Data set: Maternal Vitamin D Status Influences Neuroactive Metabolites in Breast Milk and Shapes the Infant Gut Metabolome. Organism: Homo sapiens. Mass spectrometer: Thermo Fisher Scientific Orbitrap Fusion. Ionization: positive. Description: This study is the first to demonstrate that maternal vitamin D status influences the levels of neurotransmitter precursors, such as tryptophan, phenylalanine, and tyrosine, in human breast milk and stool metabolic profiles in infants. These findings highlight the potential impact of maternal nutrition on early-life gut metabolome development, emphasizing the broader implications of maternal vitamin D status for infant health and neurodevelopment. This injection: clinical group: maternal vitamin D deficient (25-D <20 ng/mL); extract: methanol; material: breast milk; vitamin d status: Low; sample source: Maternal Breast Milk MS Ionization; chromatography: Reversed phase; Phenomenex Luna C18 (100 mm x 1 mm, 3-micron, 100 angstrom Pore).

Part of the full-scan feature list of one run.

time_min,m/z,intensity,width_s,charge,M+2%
0.96,372.3024,2.0e4,4,-,-
0.98,371.3470,2.1e4,22,-,-
1.01,174.9567,1.7e4,12,-,-
1.01,188.9785,1.7e4,8,-,-
1.01,255.1478,1.4e4,7,-,-
1.01,201.9757,1.2e4,8,-,-
1.02,161.9696,8.9e4,8,-,-
1.02,111.0203,2.2e4,9,-,-
1.02,142.9912,2.1e4,8,-,-
1.02,371.2289,1.6e4,7,-,-
1.03,117.9595,5.6e4,8,-,-
1.03,163.9650,3.3e4,8,-,-
1.03,356.1366,1.7e4,8,-,-
1.03,158.9861,1.4e4,7,-,-
1.04,143.9590,6.1e4,7,-,-
1.04,118.9674,4.7e4,8,-,-
1.04,156.9907,3.2e4,10,-,-
1.04,100.5101,3.0e4,8,-,-
1.04,145.9544,2.8e4,6,-,-
1.04,371.2891,2.2e4,4,-,-
1.04,133.9747,2.1e4,8,-,-
1.04,228.9754,1.8e4,8,-,-
1.05,140.9957,4.5e4,7,-,-
1.05,117.9798,1.7e4,8,-,-
1.06,112.0180,1.2e4,8,-,-
1.12,371.2270,1.5e4,6,-,-
1.14,371.2631,2.5e4,3,-,-
1.14,371.3616,1.6e4,12,-,-
1.19,371.3662,2.3e4,7,-,-
1.19,371.2660,2.2e4,10,-,-
1.22,371.2288,1.5e4,88,-,-
1.26,169.0458,1.7e4,8,-,-
1.27,246.1614,5.6e4,8,2,-
1.28,111.0096,4.5e4,10,-,-
1.28,322.1862,4.0e4,9,-,-
1.28,265.0155,1.9e4,6,-,-
1.28,372.3038,1.9e4,8,-,-
1.28,210.0611,1.6e4,10,-,-
1.28,232.9229,1.2e4,9,-,-
1.29,241.9996,6.8e4,6,1,25
1.29,439.2899,4.9e4,9,1,-
1.29,225.6482,4.0e4,7,2,-
1.29,124.0412,3.8e4,9,-,-
1.29,118.0350,3.3e4,10,-,-
1.29,141.0509,3.1e4,9,-,-
1.29,455.2675,3.1e4,10,-,-
1.29,174.0247,2.7e4,9,-,-
1.29,271.9164,2.4e4,9,-,-
1.29,195.0251,2.1e4,11,-,-
1.29,157.0150,2.1e4,8,-,-
1.29,129.9792,1.7e4,8,-,-
1.29,162.0074,1.4e4,6,-,-
1.29,371.3481,1.3e4,4,-,-
1.30,152.0360,8.2e4,10,-,-
1.30,171.9917,7.9e4,10,-,-
1.30,146.0298,5.9e4,10,1,19
1.30,216.9506,5.3e4,9,1,-
1.30,238.1727,4.4e4,7,-,-
1.30,223.9889,3.4e4,7,-,-
1.30,255.9389,3.4e4,7,-,-
1.30,338.1638,3.0e4,10,-,-
1.30,218.9836,2.8e4,8,-,-
1.30,139.0179,2.6e4,9,-,-
1.30,272.9416,2.2e4,7,-,-
1.30,187.9867,1.7e4,9,-,-
1.30,172.0091,1.5e4,11,-,-
1.30,248.9004,1.5e4,9,-,-
1.30,182.1101,1.5e4,8,-,-
1.30,219.9844,1.1e4,5,-,-
1.30,120.9809,7.3e4,11,-,-
1.30,148.9758,7.2e4,11,-,-
1.30,239.9665,5.7e4,9,-,-
1.30,371.2627,2.3e4,8,-,-
1.30,211.0026,1.8e4,11,-,-
1.32,116.0019,3.0e4,11,-,-
1.32,214.9176,1.5e4,8,-,-
1.32,255.9441,2.7e4,9,-,-
1.32,130.9652,2.4e4,7,-,-
1.32,134.9958,2.2e4,9,-,-
1.32,257.9771,1.8e4,9,-,-
1.32,157.1700,1.8e4,11,-,-
1.32,371.4014,1.6e4,20,-,-
1.33,371.3544,1.2e4,11,-,-
1.33,133.0972,1.1e4,18,-,-
1.34,232.9281,2.8e4,10,-,-
1.34,371.2257,1.4e4,5,-,-
1.35,147.1128,3.5e4,16,-,-
1.39,203.2230,1.7e4,9,-,-
1.39,282.9012,1.2e4,5,-,-
1.39,233.0785,4.1e4,12,-,-
1.39,412.2725,3.4e4,10,-,-
1.39,252.8824,2.7e4,7,-,-
1.39,217.1070,1.9e4,12,-,-
1.39,371.2655,1.6e4,11,-,-
1.39,366.8626,1.3e4,5,-,-
1.39,404.8291,1.3e4,4,-,-
1.40,336.8435,4.5e4,7,-,-
1.40,320.8661,4.5e4,7,-,-
1.40,236.9048,3.3e4,7,-,-
1.40,304.8921,2.7e4,7,-,-
1.40,322.8639,1.9e4,5,-,-
1.40,342.8607,1.6e4,7,-,-
1.40,420.8043,1.5e4,8,-,-
1.40,488.7907,1.5e4,6,-,-
1.40,338.8420,1.3e4,7,-,-
1.41,292.8453,3.3e4,8,-,-
1.41,342.1394,2.3e4,17,-,-
1.41,364.9642,1.8e4,11,-,-
1.41,472.8152,1.6e4,5,-,-
1.41,388.8534,1.4e4,6,-,-
1.41,404.8303,1.3e4,4,-,-
1.42,429.2397,3.8e4,10,1,-
1.42,320.8702,2.2e4,7,-,-
1.42,366.9611,1.7e4,11,-,-
1.42,351.0994,1.6e4,12,-,-
1.42,317.1149,1.2e4,12,-,-
1.42,345.1676,2.3e4,11,-,-
1.43,465.3335,1.9e4,12,-,-
1.43,494.8088,1.2e4,7,-,-
1.44,258.8993,3.3e4,7,-,-
1.44,442.7954,2.5e4,6,-,-
1.44,297.1462,2.3e4,10,-,-
1.44,426.8216,2.2e4,7,-,-
1.44,276.8714,2.1e4,8,-,-
1.44,189.0524,2.1e4,12,-,-
1.44,201.0888,2.0e4,12,-,-
1.44,526.7567,1.8e4,8,-,-
1.44,208.8840,1.6e4,7,-,-
1.44,166.9144,1.6e4,9,-,-
1.44,352.8159,1.3e4,9,-,-
1.44,556.7770,1.2e4,6,-,-
1.44,371.2261,1.1e4,3,-,-
1.45,274.8732,9.7e4,7,-,-
1.45,206.8859,6.6e4,8,-,-
1.45,190.9120,4.4e4,7,-,-
1.45,358.8348,3.0e4,7,-,-
1.45,204.8702,2.2e4,8,-,-
1.45,124.9227,2.1e4,7,-,-
1.45,164.1281,2.0e4,11,-,-
1.45,510.7828,1.8e4,7,-,-
1.45,188.8963,1.8e4,7,-,-
1.45,298.0967,1.7e4,16,-,-
1.45,173.0808,1.5e4,11,-,-
1.45,542.7305,1.3e4,6,-,-
1.45,458.7695,1.2e4,7,-,-
1.45,371.2846,1.3e4,4,-,-
1.46,150.1125,2.2e4,11,-,-
1.46,110.0714,1.6e4,16,-,-
1.46,170.0924,1.2e4,17,-,-
1.46,175.0713,1.1e4,13,-,-
1.47,200.0684,8.7e4,8,1,15
1.47,184.0946,1.3e4,11,-,-
1.48,162.1164,1.2e4,6,-,-
1.49,115.0696,1.2e4,10,-,-
1.51,152.0221,1.8e4,8,-,-
1.51,369.3186,1.5e4,4,-,-
1.53,298.0525,4.5e4,11,-,-
1.54,146.1176,1.8e4,11,-,-
1.56,371.3007,1.0e5,7,-,-
1.57,465.0401,1.5e4,3,-,-
1.57,519.6620,1.3e4,2,-,-
1.58,411.0980,4.2e4,5,-,-
1.58,106.0500,3.3e4,8,-,-
1.58,427.0754,3.2e4,4,-,-
1.58,273.0817,2.6e4,5,-,-
1.58,280.9954,2.0e4,5,-,-
1.58,527.6481,1.7e4,3,-,-
1.58,511.6730,1.4e4,4,-,-
1.59,199.0251,2.6e4,5,-,-
1.59,194.5581,1.6e4,3,-,-
1.59,287.0638,1.4e4,8,-,-
1.59,203.0526,1.3e4,4,-,-
1.59,203.5634,9.7e4,6,-,-
1.59,191.0389,8.9e4,6,-,-
1.59,200.0442,8.7e4,5,-,-
1.59,174.0448,5.5e4,6,-,-
1.59,182.0336,4.6e4,5,-,-
1.59,192.0554,4.2e4,4,-,-
1.59,281.0705,3.0e4,4,-,-
1.59,204.5622,1.3e4,5,-,-
1.60,183.0501,7.1e4,4,-,-
1.60,220.5385,6.5e4,6,-,-
1.60,212.0538,2.1e4,6,-,-
1.60,371.3467,2.0e4,12,-,-
1.60,367.0815,1.8e4,5,-,-
1.60,243.0269,1.3e4,6,-,-
1.61,289.0567,2.9e4,5,-,-
1.61,371.2634,1.7e4,17,-,-
1.61,234.9899,1.4e4,7,-,-
1.61,280.0514,1.3e4,3,-,-
1.61,198.9688,1.2e4,6,-,-
1.62,442.0399,9.2e4,7,-,-
1.62,371.3005,7.7e4,3,1,-
1.62,190.0198,4.3e4,7,-,-
1.62,484.1420,3.5e4,9,-,-
1.62,542.6426,3.5e4,11,-,-
1.62,396.0346,3.1e4,9,1,-
1.62,355.1068,3.0e4,6,-,-
1.62,219.5383,3.0e4,6,-,-
1.62,379.0634,2.5e4,5,-,-
1.62,583.1465,2.5e4,7,-,-
1.62,221.5362,2.2e4,7,-,-
1.62,638.1807,2.0e4,5,-,-
1.62,191.5405,1.6e4,6,-,-
1.62,258.0059,1.6e4,8,-,-
1.62,441.0526,1.5e4,4,-,-
1.62,622.2070,1.5e4,6,-,-
1.62,200.5459,1.4e4,4,-,-
1.62,296.0659,9.3e4,7,-,-
1.62,222.0292,8.7e4,7,-,-
1.62,210.5330,8.0e4,7,2,-
1.62,216.0631,7.8e4,11,-,-
1.62,371.5851,5.5e4,7,-,-
1.62,369.0855,3.8e4,6,2,-
1.62,280.0920,2.5e4,7,-,-
1.62,373.0800,1.8e4,13,-,-
1.62,475.1763,1.6e4,7,-,-
1.62,425.0686,1.4e4,4,-,-
1.62,488.1599,1.4e4,12,-,-
1.62,212.0917,1.2e4,14,-,-
1.63,343.1102,2.9e4,4,-,-
1.63,206.0552,2.2e4,7,-,-
1.63,369.3188,1.6e4,2,-,-
1.63,404.1760,1.5e4,14,-,-
1.63,258.0997,1.4e4,7,-,-
1.64,160.1332,4.6e4,8,-,-
1.64,371.3416,2.4e4,10,-,-
1.65,120.0655,6.1e4,9,-,-
1.65,176.1030,4.6e4,9,-,-
1.65,126.0220,4.5e4,11,-,-
1.65,460.3627,4.0e4,12,1,-
1.65,518.2183,2.0e4,6,-,-
1.65,540.1425,1.9e4,6,-,-
1.65,564.1442,1.3e4,4,-,-
1.66,476.1604,7.9e4,19,1,-
1.66,468.1375,7.3e4,9,-,-
1.66,246.1084,3.6e4,13,-,-
1.66,258.1014,2.5e4,2,-,-
1.66,450.1272,1.6e4,7,-,-
1.66,163.0554,1.6e4,7,-,-
1.66,543.6408,1.3e4,6,-,-
1.66,401.1759,1.1e4,14,-,-
1.67,558.1783,4.5e4,11,1,-
1.67,159.0765,2.9e4,10,-,-
1.67,456.1820,2.7e4,6,-,-
1.67,367.1393,2.3e4,4,-,-
1.67,343.1007,1.5e4,10,-,-
1.68,102.0551,6.8e4,12,-,-
1.68,518.3681,4.6e4,12,1,-
1.68,474.1924,3.0e4,9,-,-
1.68,441.1756,2.8e4,6,-,-
1.68,124.9998,2.3e4,12,-,-
1.68,134.0448,2.1e4,13,-,-
1.68,325.0944,1.3e4,4,-,-
1.68,517.3841,1.2e4,6,-,-
1.69,540.6430,1.3e4,5,-,-
1.69,474.1812,1.2e4,7,-,-
1.70,430.1549,2.5e4,12,-,-
1.70,488.1686,1.5e4,17,-,-
1.70,371.2813,1.4e4,8,-,-
1.70,328.0111,1.4e4,4,-,-
1.71,325.0990,3.9e4,3,-,-
1.71,244.0927,2.7e4,7,-,-
1.71,179.0550,1.6e4,20,-,-
1.71,258.0963,1.4e4,3,-,-
1.72,343.1331,8.4e4,9,-,-
1.72,325.1216,7.3e4,5,-,-
1.72,163.0639,2.4e4,6,-,-
1.72,369.1027,2.0e4,19,-,-
1.73,264.1189,6.4e4,13,1,-
1.73,185.0703,2.5e4,11,-,-
1.73,586.2078,2.4e4,8,-,-
1.73,147.0538,2.4e4,22,-,-
1.74,361.1534,6.5e4,37,-,-
1.74,416.2123,3.0e4,18,-,-
1.74,426.1601,1.5e4,16,-,-
1.74,112.0506,1.4e4,8,-,-
1.74,192.1594,1.4e4,7,-,-
1.75,259.1069,3.5e4,11,-,-
1.75,117.0547,2.3e4,27,-,-
1.75,145.0530,1.7e4,10,-,-
1.75,417.1713,1.4e4,12,-,-
1.76,128.0424,6.2e4,27,-,-
1.76,135.1168,1.2e4,4,-,-
1.77,323.0973,3.0e4,16,-,-
1.77,647.2020,2.2e4,3,-,-
1.77,173.5448,2.0e4,16,-,-
1.77,428.1758,1.4e4,13,-,-
1.77,253.0706,1.3e4,24,-,-
1.78,649.2173,1.0e5,18,-,-
1.78,384.1498,7.8e4,18,-,-
1.78,171.3086,7.7e4,18,-,-
1.78,487.1651,7.5e4,20,-,-
1.78,374.1289,6.6e4,19,-,-
1.78,171.3111,6.0e4,18,-,-
1.78,258.1183,4.9e4,9,-,-
1.78,103.0391,4.6e4,27,-,-
1.78,163.0641,3.2e4,18,-,-
1.78,272.0845,2.9e4,24,-,-
1.78,411.1606,2.7e4,18,-,-
1.78,237.1336,1.1e4,29,-,-
1.78,109.0285,6.9e4,26,-,-
1.78,115.0390,5.1e4,28,-,-
1.78,241.0706,4.5e4,26,-,-
1.78,427.1917,1.8e4,17,-,-
1.78,255.1954,1.3e4,11,-,-
1.79,133.0495,1.4e4,27,-,-
1.79,159.0652,1.2e4,8,-,-
1.80,403.1555,8.3e4,13,1,-
1.81,184.0680,2.7e4,5,-,-
1.81,371.3662,2.0e4,11,-,-
1.81,247.0924,2.0e4,11,-,-
1.81,325.1544,1.9e4,12,-,-
1.81,343.1659,1.6e4,6,-,-
1.81,258.1232,1.6e4,6,-,-
1.81,165.0643,4.3e4,24,-,-
1.81,305.0865,2.5e4,16,-,-
1.82,163.0562,3.2e4,13,-,-
1.82,387.1688,2.8e4,18,-,-
1.82,372.3040,1.8e4,8,-,-
1.83,458.1862,3.9e4,9,1,-
1.83,290.0950,3.2e4,24,-,-
1.83,161.0445,2.1e4,19,-,-
1.83,385.1532,1.3e4,18,-,-
1.83,184.0800,1.2e4,8,-,-
1.84,325.1241,7.9e4,10,-,-
1.84,382.1339,1.7e4,7,-,-
1.84,400.1447,1.4e4,17,-,-
1.84,474.2175,1.2e4,13,-,-
1.85,325.1010,5.8e4,5,-,-
1.85,390.1857,2.2e4,15,-,-
1.85,113.0234,1.9e4,22,-,-
1.86,343.1363,6.9e4,2,-,-
1.86,356.1186,2.1e4,18,-,-
1.86,358.1343,1.8e4,18,-,-
1.86,343.1033,1.5e4,3,-,-
1.87,341.1079,3.1e4,20,-,-
1.87,376.1445,2.3e4,13,-,-
1.87,387.1130,2.2e4,19,-,-
1.87,369.3186,1.7e4,5,-,-
1.87,325.0901,1.5e4,9,-,-
1.87,145.0528,1.4e4,12,-,-
1.87,189.0394,1.4e4,19,-,-
1.87,230.1386,1.3e4,10,-,-
1.87,323.4766,1.2e4,7,-,-
1.87,139.0502,1.1e4,7,-,-
1.88,207.0499,2.3e4,20,-,-
1.88,287.0761,1.6e4,18,-,-
1.88,199.0601,1.4e4,18,-,-
1.88,275.0761,1.3e4,12,-,-
1.88,175.1077,1.3e4,10,-,-
1.89,163.0564,2.8e4,13,-,-
1.89,325.0707,1.3e4,4,-,-
1.90,168.0655,1.7e4,13,-,-
1.90,637.2369,1.4e4,11,-,-
1.90,222.0972,2.2e4,12,-,-
1.90,258.1011,2.1e4,9,-,-
1.91,204.0866,7.0e4,17,-,-
1.92,175.0964,1.2e4,5,-,-
1.93,371.3004,6.8e4,8,-,-
1.93,636.2334,4.2e4,12,-,-
1.93,478.1583,2.2e4,10,-,-
1.93,119.0161,1.9e4,8,-,-
1.93,237.1484,1.1e4,12,-,-
1.94,343.1391,2.9e4,16,-,-
1.94,217.0707,2.5e4,15,-,-
1.94,522.2021,2.5e4,7,-,-
1.94,473.1753,1.7e4,12,-,-
1.95,253.1799,1.1e4,11,-,-
1.95,325.1238,7.4e4,10,-,-
1.95,343.1353,6.5e4,14,-,-
1.95,325.1304,1.8e4,11,-,-
1.95,343.1005,1.2e4,7,-,-
1.96,372.1004,1.2e4,12,-,-
1.97,506.2073,9.1e4,32,1,-
1.97,273.0968,7.8e4,12,1,-
1.97,327.1285,6.7e4,11,-,-
1.97,610.2249,5.6e4,8,2,-
1.97,335.0638,4.8e4,10,-,-
1.97,366.1394,4.7e4,16,-,-
1.97,255.0863,3.0e4,13,-,-
1.97,118.9426,1.3e4,6,-,-
1.97,134.0812,1.2e4,7,-,-
1.97,635.2381,6.7e4,17,-,-
1.97,291.1074,5.1e4,12,-,-
1.97,534.2385,4.2e4,12,-,-
1.97,456.1708,1.3e4,7,-,-
1.97,197.0809,1.3e4,3,-,-
1.97,163.9402,1.3e4,8,-,-
1.98,537.1967,2.0e4,13,-,-
1.98,427.1369,1.2e4,2,-,-
1.98,325.1540,1.1e4,4,-,-
1.99,446.1862,2.1e4,9,-,-
1.99,186.1125,2.0e4,6,-,-
1.99,372.3027,1.8e4,15,-,-
1.99,431.1865,1.2e4,36,-,-
2.00,434.1864,3.0e4,16,-,-
2.00,343.1423,1.8e4,12,-,-
2.00,606.2594,1.8e4,6,-,-
2.00,431.1950,1.5e4,13,-,-
